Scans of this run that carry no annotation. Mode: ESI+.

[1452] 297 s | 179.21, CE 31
over 50%:
95.10; 109.09; 122.98
10 to 50%:
81.19; 105.20; 119.11; 121.15; 133.17; 135.16; 137.14; 161.15
up to 10%:
69.19; 83.13; 132.08

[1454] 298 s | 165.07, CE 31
over 50%:
132.99
up to 10%:
132.09

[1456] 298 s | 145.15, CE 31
over 50%:
85.10
10 to 50%:
127.07
up to 10%:
86.17; 99.07; 103.10

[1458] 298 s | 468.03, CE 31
over 50%:
451.21
10 to 50%:
383.36; 393.25; 394.28; 421.09; 423.26; 431.37; 435.16; 449.30; 450.23
up to 10%:
422.28; 424.45; 439.31; 458.65

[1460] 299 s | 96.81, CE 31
over 50%:
55.15; 69.05; 79.28
10 to 50%:
68.17; 96.78
up to 10%:
57.19

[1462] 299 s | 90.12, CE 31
over 50%:
61.87; 72.13
10 to 50%:
60.97
up to 10%:
58.31; 59.75; 73.08; 90.13

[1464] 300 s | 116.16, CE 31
over 50%:
70.09
up to 10%:
84.16

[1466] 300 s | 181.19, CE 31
over 50%:
133.15; 134.15
10 to 50%:
135.13
up to 10%:
132.22; 148.96; 160.91; 162.07; 163.12

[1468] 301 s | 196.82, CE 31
over 50%:
179.18
10 to 50%:
137.19; 150.07; 151.13; 154.07; 163.97; 165.06; 167.01; 178.02
up to 10%:
123.25; 141.07; 153.01; 155.15; 169.16

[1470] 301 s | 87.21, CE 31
over 50%:
55.11; 69.16
up to 10%:
57.18

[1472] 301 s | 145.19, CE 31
over 50%:
85.12
10 to 50%:
127.04
up to 10%:
86.10; 99.16; 103.21

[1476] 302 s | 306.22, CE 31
over 50%:
271.18; 288.96
10 to 50%:
259.12; 273.10; 275.10; 287.08; 288.21
up to 10%:
216.74; 261.09; 263.11; 274.11; 277.14; 279.08; 306.58

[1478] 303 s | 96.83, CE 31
over 50%:
55.16; 69.15
10 to 50%:
68.12; 79.30
up to 10%:
66.84; 70.05; 97.22

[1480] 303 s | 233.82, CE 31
over 50%:
187.19; 191.12; 201.04; 202.97; 205.12; 215.11; 216.14
10 to 50%:
176.99; 189.08; 190.37; 202.00; 216.98; 218.19; 219.09

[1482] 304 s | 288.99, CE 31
over 50%:
270.23
10 to 50%:
118.12; 271.21
up to 10%:
100.09; 144.17; 145.17; 242.05; 243.15; 256.08; 257.01

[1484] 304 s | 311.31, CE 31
over 50%:
279.20; 293.26; 294.27; 311.31
10 to 50%:
167.11; 218.76; 251.11; 254.93; 265.26; 266.18; 275.12; 278.07; 292.41; 302.26

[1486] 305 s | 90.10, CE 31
over 50%:
61.96; 72.12
10 to 50%:
61.05
up to 10%:
58.26; 73.16; 90.12

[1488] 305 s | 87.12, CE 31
over 50%:
55.11; 69.19
10 to 50%:
57.17

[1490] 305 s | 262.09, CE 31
over 50%:
229.06; 233.14; 243.11; 245.09
10 to 50%:
203.15; 205.13; 215.05; 217.08; 219.04; 229.98; 231.02; 244.10; 247.85; 262.17

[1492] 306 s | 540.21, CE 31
over 50%:
521.42; 523.23
10 to 50%:
489.41; 493.14; 495.22; 496.07; 497.21; 505.32; 507.12; 509.30; 522.54; 525.32; 528.19; 530.80

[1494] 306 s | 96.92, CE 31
over 50%:
55.17; 69.09
10 to 50%:
55.92; 79.21

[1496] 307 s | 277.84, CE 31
over 50%:
201.14; 219.12; 259.18
10 to 50%:
217.16; 231.11; 234.56; 235.19; 241.20; 242.26; 245.07; 260.21
up to 10%:
202.22; 221.14; 249.03

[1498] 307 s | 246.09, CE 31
over 50%:
229.10
10 to 50%:
227.11; 228.24
up to 10%:
156.21; 199.10; 200.16; 201.06; 203.01; 213.11; 213.96; 215.06; 217.13; 218.13; 237.72

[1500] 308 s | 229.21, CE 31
over 50%:
155.10
10 to 50%:
154.30; 173.07
up to 10%:
109.13

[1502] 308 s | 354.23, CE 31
over 50%:
103.18; 174.95
10 to 50%:
174.25; 336.71
up to 10%:
335.86

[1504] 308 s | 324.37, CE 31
over 50%:
306.30
10 to 50%:
100.18; 113.10; 287.32; 288.38; 305.39; 307.39
up to 10%:
128.12; 220.34; 221.29; 244.24; 262.25; 280.30; 286.32

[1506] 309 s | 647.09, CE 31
over 50%:
323.28; 324.31
10 to 50%:
349.12; 492.44; 493.53; 600.10; 601.28; 614.03; 615.17; 627.39; 628.52; 629.54
up to 10%:
405.31; 465.28

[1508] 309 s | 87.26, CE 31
over 50%:
55.08; 69.08
up to 10%:
56.68; 57.29; 87.15

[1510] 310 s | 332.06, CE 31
over 50%:
297.19
up to 10%:
299.19; 313.15; 314.24; 315.17

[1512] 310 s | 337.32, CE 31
over 50%:
263.20; 319.09
10 to 50%:
127.13; 249.10; 264.28; 276.93; 279.81; 291.16; 292.26; 293.19; 305.19; 306.01; 318.48; 320.10

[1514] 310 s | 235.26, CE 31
over 50%:
179.12
up to 10%:
123.09; 180.15

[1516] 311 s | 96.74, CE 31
over 50%:
55.07; 68.96
10 to 50%:
78.96

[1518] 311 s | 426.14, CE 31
over 50%:
373.13
10 to 50%:
355.24; 391.01
up to 10%:
390.23

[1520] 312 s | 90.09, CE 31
over 50%:
61.88; 72.13
10 to 50%:
61.16
up to 10%:
73.03; 90.04

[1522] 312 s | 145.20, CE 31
over 50%:
85.12
10 to 50%:
127.03
up to 10%:
86.11; 99.16; 103.10

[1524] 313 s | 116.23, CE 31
over 50%:
70.07
up to 10%:
84.05

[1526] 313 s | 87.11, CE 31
over 50%:
55.10; 69.15
up to 10%:
57.18

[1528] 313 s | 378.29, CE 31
over 50%:
360.97
10 to 50%:
145.11; 216.73; 288.91; 360.32
up to 10%:
144.31

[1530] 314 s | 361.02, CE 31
over 50%:
343.14; 361.15
10 to 50%:
196.93; 269.45; 287.18; 315.34; 317.15; 329.02; 330.08; 331.14; 332.29; 333.14; 334.25; 347.10

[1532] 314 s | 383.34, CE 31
over 50%:
326.90; 364.97; 383.38
10 to 50%:
147.15; 161.01; 292.01; 293.16; 304.95; 309.08; 311.46; 338.40; 350.15; 352.55; 367.33

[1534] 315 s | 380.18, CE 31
over 50%:
361.98
10 to 50%:
145.02; 289.01; 289.94; 361.36; 363.02
up to 10%:
144.34; 146.02; 216.78; 217.73; 290.87

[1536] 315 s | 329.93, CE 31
over 50%:
283.00; 286.16; 287.17; 297.16; 301.28; 311.13
10 to 50%:
229.44; 244.20; 245.12; 252.93; 298.12; 299.21; 300.27; 312.16

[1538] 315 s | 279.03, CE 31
over 50%:
204.93
10 to 50%:
149.08

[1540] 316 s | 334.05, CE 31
over 50%:
299.21; 303.14; 315.27; 317.12
10 to 50%:
277.23; 287.17; 288.24; 289.14; 298.51; 301.07; 302.13; 305.27; 316.32; 318.21

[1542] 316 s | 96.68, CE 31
over 50%:
55.19; 69.15
10 to 50%:
67.27; 79.08; 97.05

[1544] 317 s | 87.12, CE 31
over 50%:
55.11; 69.11
10 to 50%:
57.12

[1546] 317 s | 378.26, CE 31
over 50%:
360.91
10 to 50%:
145.05; 216.62; 289.11
up to 10%:
144.44; 288.45

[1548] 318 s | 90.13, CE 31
over 50%:
62.05; 72.13
10 to 50%:
61.31
up to 10%:
58.19; 60.15; 73.12

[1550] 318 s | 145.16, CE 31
over 50%:
85.10
10 to 50%:
127.04
up to 10%:
86.10; 99.08; 103.12

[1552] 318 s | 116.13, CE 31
over 50%:
70.09
up to 10%:
84.07

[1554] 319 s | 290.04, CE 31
over 50%:
273.10
10 to 50%:
271.17; 272.25
up to 10%:
215.06; 229.18; 233.21; 243.13; 244.14; 245.13; 247.03; 257.06; 258.19; 261.14

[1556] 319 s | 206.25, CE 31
over 50%:
191.16

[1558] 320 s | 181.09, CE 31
over 50%:
133.14; 134.16
10 to 50%:
135.11
up to 10%:
116.10; 132.37; 149.01; 161.02; 162.10; 163.07

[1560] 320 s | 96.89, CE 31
over 50%:
55.22; 69.24
10 to 50%:
78.43

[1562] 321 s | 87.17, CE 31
over 50%:
55.10; 69.17
10 to 50%:
57.09
up to 10%:
87.11

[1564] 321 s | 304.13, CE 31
over 50%:
271.01; 285.11; 286.97
10 to 50%:
228.93; 243.01; 247.18; 257.17; 259.17; 271.97; 273.02; 275.13; 277.09; 286.12; 294.29

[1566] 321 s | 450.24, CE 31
over 50%:
433.02
10 to 50%:
145.15; 216.79; 288.89; 432.32
up to 10%:
144.53; 216.05; 360.25; 360.95

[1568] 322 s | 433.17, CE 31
over 50%:
145.12; 303.55; 373.02; 387.44; 402.92; 415.24
10 to 50%:
135.13; 289.04; 292.21; 301.04; 363.53; 396.43; 401.10; 418.88

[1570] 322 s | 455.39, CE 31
over 50%:
437.09
10 to 50%:
291.83; 365.30; 383.45; 392.64; 397.78; 438.24; 455.39
up to 10%:
147.09; 306.76; 363.86; 370.75; 422.63; 436.31

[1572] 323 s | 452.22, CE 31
over 50%:
434.00
10 to 50%:
288.99; 289.94; 433.27
up to 10%:
145.05; 146.01; 216.10; 216.85; 217.73; 361.87; 435.20

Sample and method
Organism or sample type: Rattus norvegicus
Acquired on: Thermo Q Exactive Orbitrap
This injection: material: brain tissue; method: positive mode, reversed phase C18-PFP; chromatography: Reversed phase; ACE Excel 2 C18-PFP (100 x 2.1mm, 2um)
Title: Cocaine administration and withdrawal
